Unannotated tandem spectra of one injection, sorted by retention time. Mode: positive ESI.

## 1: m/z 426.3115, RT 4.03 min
(236.151,16)
(245.154,9)
(246.157,15)
(254.162,17)
(271.169,10)
(272.172,28)
(318.230,24)
(336.240,48)
(337.243,15)
(354.251,100)
(355.254,32)
(372.261,34)
(373.265,13)
(390.272,19)

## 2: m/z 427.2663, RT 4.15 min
(54.961,4)
(64.979,5)
(71.951,5)
(86.097,12)
(90.977,5)
(119.007,6)
(176.793,5)
(197.840,5)
(205.832,5)
(291.136,5)
(427.266,100)

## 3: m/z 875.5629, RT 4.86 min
(64.044,5)
(71.929,5)
(74.936,5)
(89.120,6)
(90.977,25)
(91.890,10)
(319.724,6)
(338.902,6)
(353.935,6)
(437.264,100)
(438.267,22)
(496.719,7)
(733.923,7)
(812.573,7)

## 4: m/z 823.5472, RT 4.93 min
(78.909,2)
(91.889,11)
(109.848,2)
(133.943,2)
(191.063,3)
(216.036,3)
(413.237,3)
(431.256,100)
(432.259,24)
(433.257,4)
(487.830,3)
(784.803,4)

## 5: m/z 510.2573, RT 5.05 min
(90.977,5)
(92.931,4)
(124.938,52)
(142.948,15)
(151.931,4)
(167.980,100)
(185.990,34)
(223.822,4)
(304.118,4)
(325.275,7)
(437.322,4)
(449.204,10)
(467.214,9)
(510.257,30)

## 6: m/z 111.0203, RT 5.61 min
(70.065,3)
(72.937,5)
(77.999,8)
(87.004,100)
(88.004,40)
(89.002,17)
(90.948,3)
(96.009,8)
(97.010,21)
(98.007,10)

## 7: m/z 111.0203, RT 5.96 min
(70.065,5)
(72.937,6)
(77.999,10)
(87.004,100)
(88.004,61)
(89.002,26)
(90.948,2)
(96.009,10)
(97.010,35)
(98.007,16)
(106.015,3)

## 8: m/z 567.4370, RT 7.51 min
(90.977,9)
(175.112,6)
(198.120,5)
(202.123,19)
(203.126,5)
(216.030,5)
(220.133,18)
(226.952,11)
(230.117,5)
(248.128,77)
(249.132,14)
(266.139,100)
(267.142,19)
(378.263,6)

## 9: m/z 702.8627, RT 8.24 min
(90.977,57)
(106.047,2)
(158.964,59)
(198.970,2)
(226.951,100)
(227.955,3)
(239.801,2)
(354.771,3)
(362.927,10)
(447.757,2)
(511.363,2)
(532.074,2)
(613.821,2)
(664.091,2)

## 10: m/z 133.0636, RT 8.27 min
(64.928,4)
(86.096,27)
(88.004,7)
(89.002,100)
(90.001,17)
(91.001,5)
(98.007,54)
(99.006,9)
(100.014,5)
(112.018,4)
(117.960,42)
(118.967,6)
(119.957,7)
(133.064,9)

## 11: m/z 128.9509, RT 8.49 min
(77.999,10)
(84.044,5)
(84.081,2)
(86.006,6)
(87.004,100)
(96.009,9)
(111.968,5)
(113.964,77)

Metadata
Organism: Escherichia coli
Instrument: Q Exactive
Preparation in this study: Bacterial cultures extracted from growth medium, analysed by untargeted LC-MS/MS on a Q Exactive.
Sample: time: 72 h; treatment: bile acids added; strain: G000008865 | Escherichia coli Nissle 1917; material: bacterial culture
Dataset: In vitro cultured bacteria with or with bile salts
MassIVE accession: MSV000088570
